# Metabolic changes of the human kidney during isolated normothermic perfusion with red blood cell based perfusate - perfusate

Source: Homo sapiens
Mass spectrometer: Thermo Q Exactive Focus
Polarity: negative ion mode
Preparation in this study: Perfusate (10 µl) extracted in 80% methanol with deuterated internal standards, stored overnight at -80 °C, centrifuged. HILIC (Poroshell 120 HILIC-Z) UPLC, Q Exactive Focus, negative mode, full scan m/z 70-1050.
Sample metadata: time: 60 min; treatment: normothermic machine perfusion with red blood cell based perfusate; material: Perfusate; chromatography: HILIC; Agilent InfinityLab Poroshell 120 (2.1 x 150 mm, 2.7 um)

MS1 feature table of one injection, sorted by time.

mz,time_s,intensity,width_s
78.959,1159,3.1e4,7
273.883,1160,2.0e5,165
236.929,1160,8.8e4,56
270.888,1160,5.5e4,72
76.970,1162,1.1e5,6
197.903,1162,5.1e4,85
112.955,1162,4.5e4,81
125.900,1163,3.9e4,6
96.977,1164,1.3e5,13
272.063,1165,1.1e5,98
214.859,1165,4.5e4,59
290.077,1165,3.8e4,56
217.853,1165,8.6e4,62
119.070,1165,4.7e4,7
174.899,1167,5.1e4,64
96.977,1168,1.3e5,5
125.900,1171,4.1e4,7
159.077,1172,3.0e4,47
123.902,1172,1.2e5,215
76.970,1172,1.0e5,2
615.174,1172,6.8e4,117
147.946,1172,4.8e4,167
125.900,1173,3.6e4,3
119.000,1174,4.5e4,15
76.970,1175,1.2e5,4
167.057,1175,1.9e5,231
119.070,1178,4.2e4,4
135.045,1179,4.1e4,540
125.900,1179,4.1e4,7
147.049,1180,3.4e4,74
76.970,1180,1.1e5,6
119.069,1180,4.4e4,3
348.934,1181,5.1e4,58
132.030,1182,3.0e4,69
119.069,1182,4.3e4,7
96.977,1183,1.3e5,3
119.001,1183,4.4e4,4
232.979,1183,1.4e5,144
288.082,1183,9.8e4,116
229.119,1184,7.5e4,75
555.153,1186,2.2e5,135
436.059,1186,1.1e5,136
364.055,1186,8.3e4,213
184.994,1187,1.1e5,388
368.081,1187,1.3e5,142
76.970,1187,1.2e5,4
79.956,1187,3.5e4,5
125.900,1188,4.1e4,7
119.070,1188,3.4e4,3
119.000,1189,4.3e4,14
76.970,1191,1.2e5,5
220.971,1191,5.8e4,102
96.977,1193,1.4e5,2
249.986,1193,3.2e4,67
119.001,1195,3.2e4,5
79.956,1195,3.0e4,5
76.970,1196,1.3e5,8
125.900,1198,4.4e4,23
186.077,1200,9.2e4,152
96.977,1202,1.4e5,10
187.072,1202,3.9e4,87
76.970,1204,1.2e5,4
119.000,1204,3.8e4,10
244.961,1204,7.2e4,235
237.949,1205,1.1e5,95
236.953,1205,1.0e5,100
292.114,1205,4.0e4,73
214.021,1205,3.4e4,84
154.947,1207,1.2e5,167
119.069,1207,3.7e4,9
168.050,1207,1.5e5,211
151.026,1207,1.1e5,211
556.155,1207,6.1e4,134
557.149,1207,4.0e4,96
248.988,1208,3.3e4,58
125.900,1212,4.1e4,8
137.035,1212,3.7e4,245
173.957,1213,1.1e5,155
157.976,1213,4.6e4,217
304.078,1213,4.8e4,105
96.977,1215,1.4e5,6
119.000,1216,3.7e4,14
96.977,1216,1.4e5,2
153.992,1217,3.9e4,227
232.924,1218,3.7e4,144
79.956,1219,3.3e4,5
96.977,1220,1.6e5,4
76.970,1220,1.2e5,16
119.070,1220,3.0e4,4
125.900,1221,3.9e4,13
140.986,1222,4.9e4,5
313.930,1222,5.7e4,96
119.000,1223,3.6e4,16
96.977,1223,1.4e5,4
140.986,1228,4.7e4,11
95.980,1229,2.5e5,295
144.975,1230,7.3e4,249
125.900,1230,3.8e4,12
96.985,1232,4.0e4,234
96.977,1233,1.5e5,10
577.135,1235,3.5e4,118
119.000,1237,3.3e4,10
210.931,1237,1.1e5,128
370.060,1238,1.6e5,212
140.986,1238,5.1e4,70
208.934,1239,2.4e5,130
308.060,1240,1.1e5,204
117.004,1242,2.2e5,77
125.900,1243,3.8e4,11
125.900,1245,3.7e4,4
119.000,1248,3.2e4,12
143.915,1249,9.6e4,232
125.900,1249,3.6e4,2
96.977,1250,1.5e5,14
125.900,1252,3.1e4,3
96.977,1253,1.4e5,3
162.893,1257,3.4e4,312
125.900,1257,3.4e4,8
76.970,1262,1.4e5,52
96.977,1264,1.6e5,9
96.977,1266,1.4e5,2
96.977,1269,1.5e5,9
238.870,1274,3.5e4,127
234.872,1275,3.0e4,144
125.900,1275,3.3e4,11
240.870,1278,4.5e4,160
237.871,1280,3.3e4,149
96.977,1282,1.4e5,12
125.900,1288,3.2e4,5
76.970,1291,1.4e5,20
96.977,1292,1.4e5,4
316.889,1293,6.3e4,167
188.965,1294,4.0e4,168
96.977,1295,1.4e5,11
123.988,1298,7.1e4,232
336.898,1301,6.0e4,162
76.970,1302,1.4e5,10
125.900,1303,3.5e4,12
74.033,1307,4.2e4,472
76.970,1307,1.4e5,78
96.977,1308,1.4e5,9
140.986,1312,4.2e4,18
98.967,1314,7.4e4,159
96.977,1316,1.4e5,10
196.853,1316,4.2e4,103
293.175,1316,3.4e4,118
206.163,1317,3.1e4,147
322.055,1318,1.5e5,148
194.856,1318,3.7e4,105
174.956,1322,4.1e4,7
125.900,1324,3.0e4,13
174.956,1325,3.9e4,15
96.977,1326,1.3e5,4
324.051,1326,6.1e4,150
468.029,1326,5.4e4,154
140.986,1326,4.5e4,29
96.977,1330,1.3e5,23
169.834,1330,7.2e4,107
311.168,1332,7.5e4,150
199.170,1334,7.6e4,399
275.935,1336,3.5e4,111
118.927,1336,9.0e4,238
167.836,1336,6.7e4,108
84.009,1337,1.2e5,149
270.088,1338,5.6e4,154
118.004,1339,3.8e4,168
194.939,1339,3.0e4,114
171.831,1340,4.3e4,101
123.022,1340,3.7e4,47
257.939,1343,3.3e4,146
258.920,1343,4.5e4,97
248.080,1344,4.1e4,15
176.983,1345,9.0e4,245
245.894,1348,3.4e4,85
134.080,1349,3.1e4,103
161.072,1349,3.1e4,299
111.020,1350,9.5e4,190
146.024,1352,5.5e4,138
96.977,1352,1.2e5,8
214.070,1354,2.2e5,208
198.954,1354,7.0e4,153
298.913,1354,3.5e4,84
137.072,1355,4.7e4,112
178.963,1356,3.3e4,125
158.956,1356,7.7e4,133
172.088,1356,9.2e4,166
339.926,1356,3.3e4,85
148.096,1357,8.4e4,138
205.159,1358,1.7e5,173
180.078,1359,4.5e4,127
161.108,1359,9.2e4,137
189.139,1359,9.1e4,130
209.129,1360,3.9e4,86
215.138,1360,3.5e4,128
333.131,1360,3.0e4,78
253.217,1360,1.2e5,127
349.073,1361,1.8e5,139
325.183,1361,7.1e4,139
404.014,1361,7.0e4,130
339.199,1361,4.6e4,109
319.152,1361,4.0e4,85
187.107,1361,1.9e5,159
163.008,1363,3.2e4,136
96.977,1364,1.1e5,4
101.061,1364,9.4e4,197
206.942,1365,2.4e5,139
151.051,1365,1.6e5,136
131.061,1365,3.9e4,119
126.905,1365,3.7e4,121
297.152,1365,3.0e4,84
201.122,1365,6.5e4,158
235.120,1365,4.7e4,123
294.830,1365,3.8e4,82
192.077,1365,3.7e4,121
114.934,1366,1.3e5,243
134.865,1366,8.0e4,104
129.092,1366,7.0e4,231
81.046,1366,9.6e4,111
135.894,1367,1.3e5,99
96.986,1367,8.5e4,152
85.999,1368,1.0e5,188
140.986,1368,4.4e4,31
96.977,1368,1.1e5,4
145.077,1369,1.1e5,139
141.923,1369,6.1e4,99
257.239,1371,3.8e4,117
218.852,1371,3.1e4,91
96.977,1371,1.1e5,10
125.900,1372,3.3e4,4
135.092,1373,9.7e4,92
150.111,1373,3.2e4,89
282.251,1373,3.1e4,95
214.859,1373,5.3e4,103
227.201,1374,2.1e5,153
241.217,1374,1.2e5,136
132.900,1374,7.2e4,95
119.061,1374,6.6e4,134
101.981,1375,3.6e4,73
248.973,1375,1.8e5,182
276.931,1375,1.3e5,122
214.047,1375,4.2e4,167
214.135,1376,2.5e5,185
394.867,1376,3.8e4,85
279.232,1376,3.1e4,105
210.088,1376,1.3e5,120
269.248,1376,6.4e4,111
160.935,1376,4.8e4,65
194.093,1376,4.2e4,116
228.205,1376,3.4e4,121
123.056,1377,2.2e5,135
161.913,1377,1.4e5,111
219.175,1377,9.9e4,183
243.899,1377,8.0e4,98
137.892,1377,3.3e4,80
146.966,1379,2.5e5,59
221.104,1379,1.6e5,125
134.973,1379,8.8e4,147
132.868,1380,1.3e5,120
217.853,1380,1.1e5,103
160.954,1380,7.3e4,120
175.124,1380,5.5e4,109
284.267,1380,2.4e5,135
281.248,1380,1.6e5,129
158.939,1380,1.1e5,232
357.937,1380,4.8e4,73
371.054,1380,3.6e4,53
136.863,1380,3.0e4,94
96.977,1387,3.5e4,4
96.977,1391,3.8e4,3
96.977,1395,4.5e4,6
322.055,1399,1.3e5,25
324.051,1400,5.2e4,24
232.924,1404,1.5e5,1
154.947,1404,7.2e4,2
173.957,1404,7.0e4,3
232.979,1404,5.7e4,2
174.954,1404,4.1e4,2
133.066,1405,1.1e5,12
123.902,1405,4.3e4,13
295.830,1406,6.6e4,9
316.889,1406,5.4e4,11
221.874,1406,3.1e4,10
217.853,1407,2.8e5,10
159.939,1407,3.4e4,10
118.932,1407,4.6e4,10
316.778,1408,8.3e4,9
317.778,1408,3.1e4,8
214.859,1408,1.2e5,10
156.921,1409,4.2e4,10
83.025,1410,7.5e4,9
106.041,1410,3.3e4,9
394.867,1410,4.5e4,11
405.015,1410,3.9e4,10
219.175,1410,2.1e5,25
404.014,1411,2.0e5,10
272.883,1411,8.7e4,12
99.006,1411,6.7e4,17
143.915,1411,3.0e4,9
114.934,1412,2.7e5,10
149.108,1412,2.6e5,16
305.081,1412,2.5e5,2
151.040,1412,2.0e5,2
135.894,1412,2.0e5,8
158.072,1412,2.0e5,11
118.927,1412,1.8e5,10
200.119,1412,1.6e5,11
163.087,1412,1.6e5,16
149.072,1412,1.5e5,14
229.050,1412,1.5e5,2
109.040,1412,1.4e5,10
137.024,1412,1.3e5,2
138.013,1412,1.3e5,11
95.980,1412,1.2e5,24
205.159,1412,1.2e5,23
132.900,1412,1.1e5,8
123.056,1412,9.9e4,9
76.970,1412,9.8e4,23
158.939,1412,9.3e4,9
281.248,1412,9.2e4,16
81.046,1412,8.7e4,17
214.134,1412,8.6e4,12
187.051,1412,8.6e4,25
160.935,1412,8.5e4,10
87.045,1412,8.2e4,6
96.977,1412,7.9e4,16
152.035,1412,7.7e4,16
197.060,1412,7.2e4,2
218.852,1412,6.6e4,10
151.051,1412,6.5e4,16
221.104,1412,6.2e4,14
141.923,1412,5.1e4,3
289.086,1412,4.7e4,2
397.107,1412,4.7e4,3
86.025,1412,4.6e4,3
84.009,1412,4.4e4,14
381.112,1412,4.2e4,3
149.060,1412,4.1e4,2
243.066,1412,4.0e4,2
227.071,1412,3.9e4,2
196.903,1412,3.6e4,12
161.108,1412,3.4e4,10
136.040,1412,3.4e4,2
189.139,1412,3.2e4,13
145.077,1412,3.1e4,11
209.129,1412,3.0e4,16
85.999,1412,2.1e5,3
162.913,1412,2.1e5,2
201.906,1412,1.8e5,8
115.921,1412,1.2e5,2
124.984,1412,1.2e5,4
243.899,1412,1.1e5,2
111.020,1412,1.1e5,4
257.939,1412,1.0e5,2
105.989,1412,9.3e4,4
159.919,1412,8.1e4,2
357.937,1412,6.5e4,11
281.983,1412,6.1e4,2
101.981,1412,5.2e4,10
163.912,1412,5.1e4,2
234.819,1412,5.1e4,9
123.988,1412,4.7e4,9
138.019,1412,4.4e4,8
244.897,1412,4.3e4,2
245.894,1412,4.2e4,2
434.051,1412,3.7e4,2
339.926,1412,3.7e4,14
259.936,1412,3.7e4,3
247.989,1412,3.4e4,6
284.957,1413,5.5e4,2
232.924,1413,3.6e4,2
243.899,1417,1.9e5,3
245.894,1417,7.1e4,3
244.897,1417,5.4e4,3
248.973,1420,1.4e5,4
116.928,1420,6.2e4,3
119.035,1420,5.5e4,4
94.980,1420,5.5e4,4
245.894,1420,1.4e5,7
244.897,1420,7.4e4,7
349.073,1420,5.1e4,7
161.913,1420,4.1e4,6
155.001,1421,1.3e5,5
146.966,1421,7.4e4,6
248.973,1430,1.0e5,2
243.899,1457,1.1e5,2
248.973,1457,4.8e4,2
245.894,1457,4.5e4,2
212.075,1461,1.8e5,2
245.894,1461,1.6e5,2
244.897,1461,1.1e5,2
255.233,1461,6.3e4,2
349.073,1461,5.5e4,2
283.264,1461,3.4e4,2
146.966,1461,3.0e4,2
